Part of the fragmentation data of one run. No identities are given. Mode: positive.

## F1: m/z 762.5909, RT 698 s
(189.1360, 16)
(214.1520, 15)
(239.0999, 16)
(308.2931, 15)
(339.2923, 18)
(366.2796, 15)
(395.2502, 13)
(504.3795, 19)
(505.3871, 17)
(577.5215, 15)
(606.4624, 13)
(622.4081, 15)
(642.5342, 15)
(648.5377, 15)
(650.4622, 16)
(651.4517, 25)
(706.6278, 24)
(745.6310, 14)
(746.6049, 13)
(759.6088, 29)
(760.6250, 44)
(762.5870, 100)

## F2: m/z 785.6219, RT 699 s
(184.0782, 3)
(236.1421, 4)
(249.2495, 5)
(340.2982, 7)
(429.2804, 4)
(475.3914, 5)
(481.3793, 8)
(485.4099, 4)
(489.3433, 3)
(493.3916, 3)
(496.6920, 4)
(502.3572, 8)
(503.3686, 11)
(505.3937, 4)
(615.4813, 6)
(615.5140, 5)
(625.5195, 7)
(782.8497, 4)
(783.6097, 74)
(784.0281, 5)
(784.1161, 4)
(785.6210, 100)

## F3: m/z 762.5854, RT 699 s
(328.1212, 15)
(339.2943, 15)
(339.3195, 19)
(393.2778, 16)
(447.2558, 19)
(495.3657, 13)
(497.3558, 15)
(499.3744, 15)
(503.3581, 20)
(505.4010, 12)
(510.3221, 21)
(606.4726, 31)
(642.5076, 15)
(650.4583, 27)
(651.4483, 27)
(705.6336, 14)
(725.3693, 14)
(758.5931, 24)
(759.6346, 21)
(760.6173, 17)
(760.7598, 19)
(762.5909, 100)

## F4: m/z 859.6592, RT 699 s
(199.0674, 11)
(281.1366, 10)
(309.1335, 7)
(340.7973, 13)
(420.0319, 8)
(447.2579, 7)
(547.4150, 8)
(551.4983, 10)
(573.3878, 9)
(576.4217, 9)
(581.3380, 8)
(585.4359, 8)
(603.4700, 9)
(759.6027, 7)
(769.0402, 7)
(789.5206, 7)
(795.5451, 8)
(855.6143, 24)
(856.6337, 36)
(857.6580, 35)
(857.9375, 7)
(859.6487, 100)

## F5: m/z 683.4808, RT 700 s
(257.0334, 5)
(265.2420, 4)
(282.2809, 6)
(301.2132, 5)
(314.2806, 5)
(409.2628, 5)
(465.3334, 5)
(495.2568, 5)
(496.2635, 8)
(551.3195, 13)
(553.3336, 4)
(585.4822, 6)
(607.4059, 6)
(608.4090, 6)
(609.3930, 6)
(615.4955, 100)
(616.4981, 54)
(617.5048, 6)
(624.5009, 6)
(664.4598, 5)
(679.4673, 6)
(681.5453, 8)

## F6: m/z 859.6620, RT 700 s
(237.0784, 10)
(239.2511, 10)
(283.1451, 8)
(313.2819, 6)
(381.3513, 5)
(530.3868, 8)
(533.4179, 10)
(536.3988, 11)
(563.3735, 5)
(603.4302, 9)
(604.4303, 16)
(630.5317, 8)
(677.6176, 5)
(715.4916, 5)
(799.6508, 6)
(815.6650, 4)
(830.6685, 7)
(855.6348, 17)
(856.6461, 30)
(857.6420, 13)
(857.6889, 7)
(859.6648, 100)

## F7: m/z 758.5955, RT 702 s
(181.0885, 28)
(184.0717, 21)
(216.0992, 12)
(299.2608, 11)
(331.1996, 10)
(362.2010, 12)
(418.9950, 12)
(468.3856, 12)
(475.3396, 20)
(479.3806, 13)
(498.3747, 10)
(501.3548, 38)
(502.3626, 16)
(520.3224, 12)
(538.3285, 16)
(577.5223, 34)
(578.5178, 11)
(641.5009, 53)
(642.5231, 52)
(643.5112, 20)
(724.5611, 13)
(758.6006, 100)

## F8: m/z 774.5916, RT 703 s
(195.0048, 24)
(197.0837, 13)
(201.1298, 14)
(283.2626, 12)
(299.0845, 13)
(321.2395, 15)
(344.9975, 12)
(355.0688, 33)
(413.2890, 11)
(448.3452, 12)
(457.2547, 11)
(480.3740, 12)
(482.3757, 12)
(513.3683, 13)
(594.3768, 16)
(641.5138, 22)
(687.5214, 16)
(688.5071, 11)
(722.5021, 12)
(772.4915, 16)
(772.5872, 28)
(774.5934, 100)

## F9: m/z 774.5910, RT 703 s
(210.0722, 9)
(300.0638, 9)
(324.9846, 11)
(355.0734, 18)
(477.3616, 10)
(489.3222, 9)
(496.3610, 9)
(499.3802, 11)
(500.3944, 11)
(512.3761, 16)
(515.0328, 9)
(517.3524, 18)
(593.4338, 10)
(641.5113, 9)
(642.5198, 10)
(685.5051, 10)
(687.5159, 22)
(687.5516, 20)
(688.5178, 19)
(752.6216, 10)
(756.5804, 10)
(774.5907, 100)

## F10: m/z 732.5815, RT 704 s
(195.0058, 15)
(195.1385, 20)
(215.1660, 19)
(309.2593, 15)
(309.2807, 18)
(322.2342, 12)
(412.3642, 19)
(448.3687, 15)
(470.3580, 36)
(471.3545, 27)
(474.3870, 20)
(498.3697, 37)
(505.3884, 13)
(523.4781, 14)
(561.4604, 13)
(582.9529, 13)
(615.4910, 39)
(668.5638, 17)
(675.4233, 20)
(688.6547, 17)
(729.2839, 13)
(732.5792, 100)

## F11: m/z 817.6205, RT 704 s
(267.1191, 21)
(269.1365, 9)
(501.3570, 12)
(502.3421, 11)
(515.3652, 10)
(548.3915, 18)
(563.3784, 13)
(576.3732, 15)
(601.5192, 16)
(757.5950, 57)
(758.5932, 36)
(758.6404, 17)
(758.7495, 11)
(760.5303, 11)
(760.6068, 13)
(774.9368, 12)
(789.5468, 10)
(813.6497, 18)
(814.6180, 19)
(814.9975, 14)
(815.5344, 20)
(817.6110, 100)

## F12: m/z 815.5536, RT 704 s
(222.1880, 8)
(267.1154, 8)
(292.2289, 14)
(337.2656, 9)
(425.2350, 10)
(447.2951, 9)
(457.4376, 8)
(501.3596, 15)
(502.3568, 8)
(568.5117, 10)
(629.4854, 14)
(706.5251, 8)
(742.5637, 8)
(757.5947, 100)
(758.6033, 37)
(759.6035, 19)
(761.1499, 8)
(781.5753, 14)
(801.0135, 8)
(811.5276, 8)
(813.6084, 9)
(813.6534, 20)

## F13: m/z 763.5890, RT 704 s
(293.2127, 20)
(335.2130, 13)
(357.0867, 15)
(371.2418, 14)
(381.2208, 13)
(432.1322, 12)
(474.3839, 12)
(495.3528, 11)
(502.3232, 10)
(577.3671, 10)
(603.5460, 12)
(641.5403, 14)
(642.5209, 22)
(645.5355, 15)
(645.9362, 12)
(647.6228, 11)
(650.4728, 47)
(651.4540, 19)
(759.5959, 59)
(760.6046, 18)
(761.5892, 17)
(763.5906, 100)

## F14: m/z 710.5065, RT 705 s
(226.0507, 12)
(273.1750, 15)
(301.2048, 18)
(311.2929, 22)
(312.3011, 15)
(333.2132, 16)
(346.1570, 20)
(378.3277, 15)
(379.3167, 10)
(452.3318, 13)
(474.9961, 10)
(587.5881, 14)
(591.4754, 14)
(591.5500, 14)
(592.5235, 12)
(641.5133, 100)
(641.6044, 15)
(642.5148, 53)
(645.5357, 53)
(646.5607, 21)
(706.9526, 17)
(707.5922, 34)

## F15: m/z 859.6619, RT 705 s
(283.1685, 6)
(298.0293, 6)
(319.2025, 5)
(334.1661, 4)
(506.3879, 4)
(577.4117, 6)
(577.5338, 4)
(582.3802, 5)
(593.1911, 4)
(603.4332, 4)
(711.9881, 4)
(746.1097, 4)
(750.6463, 4)
(814.6715, 4)
(823.6158, 4)
(824.5995, 5)
(826.6763, 4)
(856.2375, 4)
(856.6312, 9)
(856.9139, 5)
(857.6313, 5)
(859.6651, 100)

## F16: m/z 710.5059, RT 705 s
(209.1873, 15)
(239.0940, 14)
(239.2317, 19)
(246.0208, 17)
(294.2060, 18)
(304.1824, 14)
(339.2877, 16)
(340.3023, 15)
(362.0277, 13)
(375.2873, 17)
(378.3178, 13)
(431.3438, 14)
(596.5499, 18)
(614.5261, 14)
(641.5148, 100)
(642.5111, 47)
(643.5236, 34)
(645.5461, 20)
(667.6100, 15)
(669.4481, 14)
(708.3871, 13)
(708.5723, 24)

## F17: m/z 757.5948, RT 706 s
(181.0837, 3)
(184.0753, 2)
(287.2299, 1)
(453.3586, 1)
(454.3586, 1)
(475.3401, 9)
(476.3369, 3)
(479.3722, 6)
(480.3661, 2)
(481.3747, 1)
(482.3752, 1)
(496.3661, 1)
(501.3530, 8)
(502.3604, 2)
(577.5159, 6)
(578.5248, 3)
(599.4980, 4)
(600.5077, 1)
(641.5167, 2)
(735.6089, 1)
(755.4926, 1)
(757.5928, 100)

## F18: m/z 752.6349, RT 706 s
(239.2411, 12)
(247.2565, 8)
(265.2491, 10)
(453.3551, 60)
(454.3623, 18)
(474.3914, 13)
(474.4764, 9)
(479.3758, 88)
(480.3747, 18)
(496.3583, 14)
(501.3677, 10)
(514.9839, 7)
(577.5185, 27)
(578.5235, 28)
(579.5302, 12)
(668.4857, 9)
(697.7118, 8)
(734.5878, 100)
(735.5884, 24)
(736.6011, 12)
(750.5814, 29)
(750.7388, 8)

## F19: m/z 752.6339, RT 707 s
(265.2512, 21)
(408.3124, 15)
(453.3633, 71)
(454.3581, 24)
(456.3682, 15)
(474.3793, 39)
(475.3309, 13)
(475.3751, 14)
(479.3755, 93)
(480.3721, 17)
(496.3591, 12)
(497.3637, 12)
(501.3604, 12)
(577.5146, 43)
(578.5240, 30)
(641.5266, 12)
(667.4922, 11)
(734.5898, 100)
(735.5984, 48)
(736.5988, 11)
(750.4937, 16)
(750.5882, 77)

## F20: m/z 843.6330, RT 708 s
(275.1534, 9)
(339.2812, 9)
(371.2367, 11)
(502.3602, 7)
(577.5263, 7)
(586.3607, 9)
(587.4938, 7)
(600.5013, 7)
(628.5580, 9)
(687.9283, 7)
(730.9637, 9)
(741.5385, 9)
(741.5764, 7)
(776.6081, 8)
(783.6127, 100)
(784.6160, 78)
(785.6071, 17)
(786.6317, 11)
(807.5621, 8)
(807.5922, 13)
(840.9164, 15)
(841.6451, 8)

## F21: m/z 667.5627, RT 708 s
(195.0171, 6)
(282.2773, 14)
(350.2807, 6)
(351.3025, 9)
(386.3237, 5)
(391.9626, 8)
(399.4027, 5)
(421.2503, 9)
(448.4805, 9)
(485.3905, 6)
(493.3542, 5)
(500.3883, 7)
(571.4925, 4)
(584.8989, 7)
(603.4749, 7)
(603.5093, 5)
(608.4441, 7)
(652.5053, 8)
(664.5950, 5)
(664.6755, 4)
(665.5645, 14)
(667.5536, 100)

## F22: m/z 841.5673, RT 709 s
(200.1143, 20)
(238.1297, 9)
(311.2210, 9)
(368.2208, 9)
(375.2829, 14)
(501.3515, 9)
(540.3968, 16)
(562.3823, 10)
(566.4055, 10)
(603.5711, 9)
(668.4987, 12)
(721.4343, 15)
(783.4670, 9)
(783.6105, 100)
(784.6218, 52)
(785.4825, 10)
(785.6227, 31)
(787.6147, 8)
(797.4230, 10)
(807.5716, 15)
(839.5887, 29)
(839.7502, 9)

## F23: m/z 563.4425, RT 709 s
(282.2733, 5)
(297.1437, 5)
(310.3130, 8)
(327.3395, 3)
(389.1949, 5)
(406.4013, 7)
(417.9746, 5)
(516.3215, 4)
(523.4532, 4)
(560.5199, 12)
(561.3829, 4)
(561.4609, 4)
(563.4482, 100)

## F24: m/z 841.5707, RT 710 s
(231.1943, 13)
(294.1474, 10)
(423.2879, 9)
(501.3471, 17)
(502.3560, 12)
(561.3695, 16)
(565.4030, 11)
(587.3838, 11)
(588.4039, 11)
(621.4638, 13)
(637.4453, 10)
(741.5755, 10)
(781.1902, 10)
(783.6100, 100)
(784.6096, 95)
(785.6265, 14)
(785.6654, 14)
(799.6093, 11)
(807.5795, 24)
(808.5549, 11)
(839.5955, 17)
(839.6401, 21)

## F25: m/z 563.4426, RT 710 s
(224.0689, 7)
(279.2179, 7)
(280.2591, 11)
(281.2910, 12)
(282.2784, 9)
(307.1970, 7)
(309.3190, 5)
(337.1645, 8)
(435.2214, 9)
(458.4924, 7)
(466.4496, 5)
(501.4076, 10)
(507.3509, 4)
(515.3179, 9)
(516.3221, 5)
(561.3138, 19)
(561.4164, 14)
(563.4433, 100)

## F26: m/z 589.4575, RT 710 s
(285.2203, 12)
(310.3089, 8)
(458.3399, 8)
(476.2622, 7)
(487.3262, 7)
(527.4863, 16)
(531.2137, 4)
(538.5397, 5)
(541.5214, 11)
(583.5247, 3)
(586.5505, 6)
(587.5510, 20)
(589.4572, 100)

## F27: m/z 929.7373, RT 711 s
(200.1311, 16)
(252.0183, 8)
(265.2477, 5)
(303.0309, 9)
(345.1665, 6)
(353.2298, 5)
(355.0656, 11)
(579.5198, 7)
(642.3951, 6)
(701.5098, 5)
(715.5583, 7)
(759.5656, 6)
(779.5740, 5)
(835.6042, 6)
(843.6438, 6)
(880.2916, 7)
(921.5989, 5)
(925.6462, 13)
(925.6962, 12)
(926.7064, 26)
(927.7210, 29)
(929.7429, 100)

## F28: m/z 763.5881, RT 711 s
(315.2215, 15)
(400.2495, 17)
(408.2112, 17)
(415.2281, 14)
(419.2592, 13)
(456.3632, 18)
(474.3775, 20)
(483.3723, 18)
(492.3310, 14)
(494.4280, 13)
(503.3214, 16)
(605.4660, 13)
(645.5472, 14)
(650.4589, 38)
(651.4632, 27)
(662.6047, 13)
(705.6040, 17)
(720.4650, 13)
(732.5768, 14)
(749.5698, 26)
(760.6075, 22)
(763.5920, 100)

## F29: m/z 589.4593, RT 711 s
(193.1182, 3)
(227.0953, 3)
(280.2698, 4)
(307.2065, 5)
(308.1967, 4)
(393.2535, 4)
(457.3245, 2)
(478.4938, 4)
(484.9182, 2)
(496.8193, 5)
(524.2784, 3)
(563.3734, 2)
(585.5645, 4)
(586.1410, 2)
(586.5396, 3)
(586.8095, 1)
(587.4614, 2)
(587.5502, 17)
(589.4592, 100)

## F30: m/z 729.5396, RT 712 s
(283.1747, 11)
(314.2737, 9)
(336.2609, 11)
(355.0627, 8)
(368.3470, 15)
(379.2485, 10)
(422.2736, 8)
(449.3197, 10)
(470.3417, 25)
(471.3488, 37)
(480.3688, 13)
(493.3219, 19)
(498.3790, 22)
(603.4966, 10)
(639.4443, 12)
(645.5051, 9)
(669.5860, 9)
(708.5891, 8)
(726.5362, 9)
(727.4689, 9)
(727.5457, 30)
(729.5428, 100)

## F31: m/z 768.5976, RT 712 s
(236.1479, 15)
(456.3661, 13)
(474.3779, 70)
(475.3737, 31)
(476.3919, 9)
(494.3512, 12)
(495.3717, 10)
(497.4055, 8)
(512.3595, 23)
(577.5145, 13)
(628.4790, 12)
(680.5256, 11)
(685.5027, 14)
(732.5800, 9)
(733.5719, 9)
(734.5941, 62)
(735.5964, 45)
(736.5990, 9)
(750.5895, 100)
(751.5765, 29)
(752.5889, 14)
(766.5846, 23)

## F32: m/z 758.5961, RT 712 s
(184.0702, 30)
(195.0042, 38)
(233.1691, 24)
(299.0706, 29)
(306.1437, 20)
(353.2715, 17)
(416.3706, 21)
(429.0752, 21)
(475.3423, 37)
(478.3300, 17)
(491.3613, 21)
(496.2664, 17)
(498.3661, 17)
(507.8037, 21)
(541.3664, 19)
(599.5165, 23)
(650.4421, 20)
(669.5029, 21)
(676.3531, 17)
(740.5975, 20)
(755.7136, 28)
(758.5961, 100)

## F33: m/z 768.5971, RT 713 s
(236.1633, 15)
(248.2422, 15)
(266.2661, 11)
(332.1815, 12)
(456.3709, 29)
(474.3766, 79)
(475.3740, 22)
(495.3654, 13)
(513.3533, 12)
(528.3417, 13)
(578.5280, 13)
(628.4822, 15)
(680.5040, 22)
(681.5155, 16)
(732.5783, 22)
(734.5848, 58)
(735.6018, 63)
(750.5918, 100)
(751.5902, 43)
(752.5943, 12)
(766.5825, 17)
(768.5886, 38)

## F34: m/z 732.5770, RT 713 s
(323.2059, 13)
(334.2920, 13)
(423.3522, 13)
(447.2677, 11)
(457.4637, 12)
(470.3496, 44)
(471.3532, 17)
(472.3417, 10)
(478.3928, 15)
(496.3739, 20)
(498.3798, 27)
(501.3744, 13)
(537.0374, 12)
(587.4913, 11)
(601.5239, 12)
(613.0673, 16)
(621.4848, 13)
(685.4814, 13)
(729.5526, 72)
(730.4965, 16)
(730.5688, 20)
(732.5811, 100)

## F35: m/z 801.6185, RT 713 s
(197.0791, 12)
(517.3566, 20)
(518.3687, 12)
(563.3872, 7)
(598.4768, 9)
(605.5325, 7)
(606.5533, 7)
(607.4095, 9)
(620.4737, 17)
(627.5428, 13)
(628.5361, 8)
(684.6540, 7)
(712.5278, 7)
(738.5113, 8)
(741.5591, 8)
(743.4970, 23)
(767.5436, 7)
(797.5670, 8)
(798.6024, 11)
(798.6902, 8)
(799.6048, 28)
(801.6238, 100)

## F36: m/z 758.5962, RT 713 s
(184.0691, 14)
(194.9991, 24)
(236.1526, 18)
(307.1877, 15)
(324.1486, 17)
(339.2939, 14)
(475.3423, 21)
(479.3752, 21)
(487.3317, 16)
(499.3329, 22)
(548.3997, 15)
(552.1411, 13)
(563.5052, 19)
(577.5317, 20)
(599.4923, 25)
(621.4957, 14)
(641.5063, 15)
(643.5282, 40)
(693.3862, 14)
(755.6132, 17)
(756.4859, 17)
(758.5984, 100)

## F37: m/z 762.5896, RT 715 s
(201.1578, 15)
(217.1547, 21)
(226.1090, 15)
(241.2175, 16)
(263.2345, 18)
(339.2875, 15)
(418.2612, 22)
(428.2480, 19)
(465.3521, 20)
(467.3615, 14)
(477.3242, 20)
(481.2486, 17)
(505.3474, 15)
(520.3220, 19)
(548.4053, 17)
(650.4553, 54)
(707.6349, 16)
(759.5863, 54)
(759.7625, 23)
(760.5882, 79)
(760.7182, 14)
(762.5837, 100)

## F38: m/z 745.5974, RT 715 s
(195.0021, 5)
(195.0999, 14)
(207.2087, 3)
(240.2385, 4)
(249.1597, 3)
(307.2755, 3)
(467.3680, 5)
(487.3892, 4)
(489.3617, 15)
(551.5142, 7)
(561.3666, 3)
(573.4938, 5)
(574.4866, 5)
(629.4967, 3)
(630.5152, 4)
(635.4633, 5)
(742.5745, 10)
(742.6523, 3)
(743.5201, 5)
(743.6104, 5)
(743.7280, 4)
(745.5956, 100)

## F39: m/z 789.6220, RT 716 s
(282.1281, 17)
(293.1748, 13)
(300.2870, 19)
(385.2318, 12)
(406.1974, 14)
(481.3759, 18)
(504.3273, 13)
(505.3477, 17)
(515.4262, 14)
(533.3646, 27)
(603.5166, 13)
(615.4255, 21)
(616.4233, 17)
(629.5676, 12)
(677.3615, 13)
(701.4865, 13)
(702.4941, 13)
(703.5093, 24)
(759.5936, 15)
(786.5949, 25)
(787.5991, 90)
(789.6177, 100)

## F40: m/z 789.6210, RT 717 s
(233.1673, 10)
(237.1064, 20)
(265.2518, 10)
(355.0708, 18)
(388.8343, 13)
(393.2242, 13)
(491.3845, 21)
(505.3700, 11)
(533.3862, 11)
(583.3301, 13)
(599.5015, 16)
(604.5428, 15)
(615.4174, 12)
(702.4979, 19)
(703.4980, 16)
(770.4937, 12)
(785.5882, 47)
(786.0130, 11)
(786.5381, 14)
(786.5948, 41)
(787.6029, 60)
(789.6243, 100)

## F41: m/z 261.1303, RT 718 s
(184.0986, 10)
(184.9821, 8)
(216.1452, 4)
(220.1789, 5)
(245.1492, 7)
(261.1280, 100)

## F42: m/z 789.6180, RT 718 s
(189.0493, 4)
(211.0937, 11)
(283.2457, 4)
(326.2748, 4)
(491.3685, 6)
(506.3376, 4)
(512.3889, 3)
(529.3391, 4)
(533.3719, 15)
(579.5223, 8)
(601.5135, 4)
(615.4298, 4)
(616.4221, 4)
(685.5009, 3)
(686.5126, 4)
(703.5018, 7)
(720.6244, 3)
(734.6021, 4)
(785.5887, 11)
(786.5841, 9)
(787.5919, 13)
(789.6183, 100)

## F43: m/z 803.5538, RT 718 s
(196.1031, 7)
(321.1432, 6)
(411.2775, 7)
(431.2829, 6)
(456.8006, 9)
(467.3659, 9)
(481.7882, 8)
(512.3491, 6)
(525.3495, 6)
(525.5988, 6)
(574.4843, 5)
(585.3332, 6)
(623.5259, 7)
(633.5255, 5)
(745.5934, 100)
(746.6055, 35)
(747.5949, 10)
(757.5930, 6)
(769.7057, 7)
(799.6093, 8)
(800.6098, 26)
(801.6144, 29)

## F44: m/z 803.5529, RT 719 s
(343.2126, 5)
(424.2972, 4)
(463.2703, 4)
(525.3615, 5)
(568.3355, 5)
(573.4804, 4)
(600.4944, 5)
(619.4954, 4)
(620.4642, 6)
(631.4124, 4)
(737.6101, 4)
(743.4748, 5)
(745.5972, 100)
(746.5943, 35)
(746.8817, 4)
(747.6034, 12)
(748.5974, 6)
(799.6193, 6)
(800.6030, 11)
(801.4705, 4)
(801.6287, 21)
(803.5563, 4)

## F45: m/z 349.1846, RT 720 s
(214.0841, 63)
(264.1676, 100)
(331.1860, 95)

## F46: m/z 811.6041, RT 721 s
(211.0925, 4)
(233.0730, 6)
(271.0257, 6)
(304.9695, 4)
(323.3011, 4)
(505.3903, 4)
(506.3584, 4)
(527.3334, 6)
(527.3788, 5)
(529.3438, 16)
(530.0709, 4)
(531.3692, 10)
(576.4991, 4)
(601.5337, 7)
(603.5216, 4)
(623.4907, 5)
(745.5935, 26)
(746.6097, 10)
(755.6431, 5)
(808.6140, 7)
(809.5859, 6)
(811.6028, 100)

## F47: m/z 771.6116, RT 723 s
(195.0034, 6)
(195.1012, 2)
(474.3793, 9)
(475.3812, 4)
(489.3473, 5)
(493.3796, 2)
(495.3978, 2)
(515.3681, 6)
(516.3682, 2)
(577.5197, 6)
(578.5097, 3)
(579.5304, 4)
(599.5123, 2)
(600.5087, 3)
(732.5730, 2)
(734.5933, 6)
(735.6075, 5)
(736.6021, 3)
(750.5837, 5)
(751.5977, 5)
(752.5938, 3)
(771.6094, 100)

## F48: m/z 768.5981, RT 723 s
(236.1498, 27)
(467.3708, 63)
(468.3783, 20)
(474.3791, 61)
(475.3836, 17)
(493.3923, 71)
(494.3937, 27)
(512.3609, 39)
(515.3752, 52)
(577.5247, 89)
(578.5263, 29)
(579.5306, 17)
(599.5056, 19)
(680.4954, 19)
(733.5813, 19)
(734.5865, 100)
(735.5917, 66)
(736.5988, 21)
(750.5865, 63)
(751.5841, 53)
(752.5916, 18)
(766.5836, 24)

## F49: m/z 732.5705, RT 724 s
(184.0761, 10)
(195.0174, 7)
(239.2384, 6)
(267.0174, 6)
(271.1035, 7)
(313.2664, 6)
(322.3133, 6)
(433.2285, 6)
(434.3087, 6)
(470.3473, 39)
(478.3237, 7)
(498.3721, 12)
(563.5042, 10)
(589.5115, 16)
(591.5369, 100)
(592.5416, 31)
(593.5394, 12)
(615.4572, 6)
(631.5612, 6)
(730.5544, 12)
(730.6888, 10)
(732.5737, 69)

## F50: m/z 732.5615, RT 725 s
(195.0038, 5)
(219.2014, 4)
(236.1651, 6)
(239.2426, 13)
(283.2913, 5)
(322.3154, 6)
(452.3256, 5)
(470.3477, 19)
(474.3924, 4)
(476.3138, 4)
(498.3748, 10)
(563.4905, 5)
(575.4990, 4)
(589.5200, 7)
(590.5206, 8)
(591.5314, 100)
(592.5322, 38)
(593.5347, 12)
(633.4764, 4)
(671.9628, 4)
(729.5535, 5)
(730.5496, 5)

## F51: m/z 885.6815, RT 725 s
(193.0988, 5)
(227.1759, 5)
(269.1754, 6)
(280.0118, 6)
(283.1558, 11)
(491.3840, 5)
(516.3752, 5)
(601.4012, 5)
(603.4088, 12)
(603.4724, 6)
(604.4350, 9)
(621.5206, 5)
(627.4710, 7)
(651.0153, 5)
(717.4326, 10)
(718.4412, 5)
(771.6038, 10)
(772.6256, 13)
(881.7001, 6)
(882.6912, 17)
(883.6817, 20)
(885.6809, 100)

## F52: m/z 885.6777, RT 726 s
(195.0038, 4)
(283.0103, 5)
(283.1488, 7)
(463.2244, 4)
(473.1656, 8)
(575.5091, 6)
(603.4207, 10)
(626.4987, 4)
(689.3785, 4)
(708.4497, 5)
(717.4653, 5)
(748.5027, 4)
(765.4719, 8)
(771.6120, 8)
(816.5671, 5)
(839.6162, 5)
(881.6755, 7)
(881.7171, 6)
(882.6743, 14)
(883.5293, 8)
(883.7004, 20)
(885.6811, 100)

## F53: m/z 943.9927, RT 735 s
(221.9501, 11)
(273.2553, 7)
(327.1798, 8)
(349.1675, 6)
(382.9772, 7)
(481.6770, 7)
(515.4307, 7)
(528.9633, 11)
(611.2125, 7)
(653.1105, 8)
(682.7356, 7)
(684.8615, 9)
(685.4603, 10)
(694.6331, 8)
(697.7193, 8)
(697.9711, 6)
(702.3820, 9)
(734.4285, 8)
(815.3972, 9)
(829.5413, 10)
(941.9680, 8)
(943.9893, 100)

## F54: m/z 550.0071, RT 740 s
(175.9874, 57)
(186.9243, 61)
(202.1132, 60)
(208.9473, 58)
(214.9113, 60)
(298.1090, 76)
(305.8353, 87)
(322.9206, 65)
(388.8470, 65)
(392.9375, 58)
(395.8572, 64)
(400.3019, 100)
(408.7695, 80)
(411.7911, 65)
(418.3233, 69)
(418.8651, 66)
(425.2852, 72)
(436.7408, 58)
(448.2737, 61)
(471.7387, 68)
(489.2412, 65)
(545.6649, 60)

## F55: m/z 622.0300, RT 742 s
(248.9756, 10)
(278.9225, 9)
(290.8370, 7)
(392.8323, 14)
(436.2466, 10)
(438.3185, 8)
(449.7364, 9)
(449.9321, 10)
(459.6794, 10)
(462.1857, 7)
(471.2864, 8)
(489.2014, 10)
(492.3555, 15)
(505.1392, 8)
(523.6978, 8)
(528.6646, 9)
(531.6589, 11)
(540.0084, 23)
(550.9301, 8)
(558.0357, 8)
(592.6525, 8)
(622.0283, 100)

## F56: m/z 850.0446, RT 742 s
(228.9002, 6)
(292.9649, 8)
(299.2635, 6)
(355.1740, 6)
(368.9283, 6)
(466.7540, 6)
(604.6010, 10)
(634.5678, 7)
(653.5916, 7)
(654.6705, 6)
(663.7794, 6)
(672.1068, 7)
(677.9754, 7)
(687.1672, 7)
(694.7220, 6)
(699.2021, 11)
(717.0707, 8)
(740.2451, 7)
(754.6141, 7)
(808.0018, 100)
(809.0082, 20)
(809.9743, 6)

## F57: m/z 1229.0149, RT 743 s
(247.8627, 15)
(261.8884, 14)
(282.9056, 16)
(298.9044, 22)
(306.2560, 14)
(308.9010, 19)
(312.9878, 15)
(340.9972, 19)
(360.8785, 13)
(408.9833, 24)
(468.0626, 13)
(708.7406, 11)
(922.0185, 22)
(973.5112, 14)
(1003.6555, 17)
(1009.8102, 14)
(1016.2738, 11)
(1017.8699, 16)
(1026.2124, 14)
(1033.4042, 19)
(1062.8606, 10)
(1229.0233, 100)

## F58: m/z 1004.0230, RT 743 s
(265.9107, 6)
(266.9060, 6)
(290.9287, 6)
(295.9388, 6)
(419.8968, 6)
(496.7618, 6)
(562.7953, 6)
(630.8560, 5)
(720.0791, 8)
(723.2798, 8)
(744.9526, 6)
(764.8830, 6)
(782.6443, 6)
(783.7849, 6)
(794.0306, 6)
(815.4331, 6)
(832.4800, 8)
(859.7286, 10)
(905.2933, 9)
(922.0174, 14)
(943.9888, 100)
(944.9990, 13)

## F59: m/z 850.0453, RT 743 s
(214.9153, 10)
(250.8905, 8)
(251.9163, 12)
(324.8123, 8)
(333.0905, 11)
(524.1702, 9)
(538.1771, 9)
(547.2828, 9)
(641.7007, 10)
(676.2307, 11)
(686.5639, 9)
(687.0046, 7)
(702.2731, 7)
(711.6999, 11)
(714.0118, 12)
(718.5995, 8)
(770.9369, 8)
(783.5384, 9)
(784.5008, 7)
(807.9999, 100)
(809.0128, 19)
(813.4589, 9)

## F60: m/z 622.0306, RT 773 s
(294.9793, 10)
(305.1376, 7)
(326.3723, 7)
(339.7841, 9)
(371.9700, 4)
(388.9762, 4)
(409.1349, 7)
(412.4765, 13)
(420.9470, 6)
(423.7569, 8)
(477.9921, 10)
(517.9055, 8)
(520.9984, 3)
(540.0106, 14)
(556.1856, 4)
(583.8794, 5)
(622.0339, 100)

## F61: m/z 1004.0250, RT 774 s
(228.1607, 12)
(447.3197, 14)
(539.6557, 8)
(548.7482, 9)
(568.0839, 23)
(569.0271, 12)
(608.8819, 11)
(630.7126, 9)
(646.9993, 15)
(659.0027, 18)
(748.7261, 10)
(754.7026, 10)
(774.7629, 12)
(787.7059, 14)
(798.6807, 12)
(846.9891, 14)
(858.8376, 11)
(868.7676, 9)
(869.1174, 18)
(877.1926, 10)
(944.0002, 100)
(944.9916, 30)

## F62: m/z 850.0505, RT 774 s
(306.8555, 7)
(334.9745, 7)
(423.8675, 11)
(523.2854, 4)
(579.7864, 6)
(579.9962, 9)
(593.8535, 10)
(601.8599, 6)
(605.3806, 13)
(632.5137, 6)
(667.6439, 10)
(671.7007, 4)
(672.8954, 19)
(686.6832, 10)
(712.7387, 8)
(721.9168, 7)
(728.8130, 6)
(808.0054, 100)
(809.0074, 19)
(809.0737, 7)
(810.0021, 7)
(820.0633, 4)

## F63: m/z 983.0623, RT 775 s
(281.0518, 9)
(400.9791, 7)
(442.9808, 16)
(622.0298, 7)
(628.7219, 10)
(644.8416, 9)
(662.5042, 10)
(663.1042, 8)
(703.1552, 7)
(712.5320, 8)
(713.8665, 9)
(718.7611, 7)
(722.9183, 7)
(732.7631, 7)
(742.7624, 8)
(762.7186, 8)
(800.9382, 9)
(831.7515, 7)
(844.7773, 9)
(872.0086, 8)
(922.0077, 100)
(923.0152, 31)

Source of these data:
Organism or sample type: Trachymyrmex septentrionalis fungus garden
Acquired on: maXis
Extract: dichloromethane/methanol
Method: C18 reversed phase, ESI, maXis Q-TOF
Material: fungus garden
Data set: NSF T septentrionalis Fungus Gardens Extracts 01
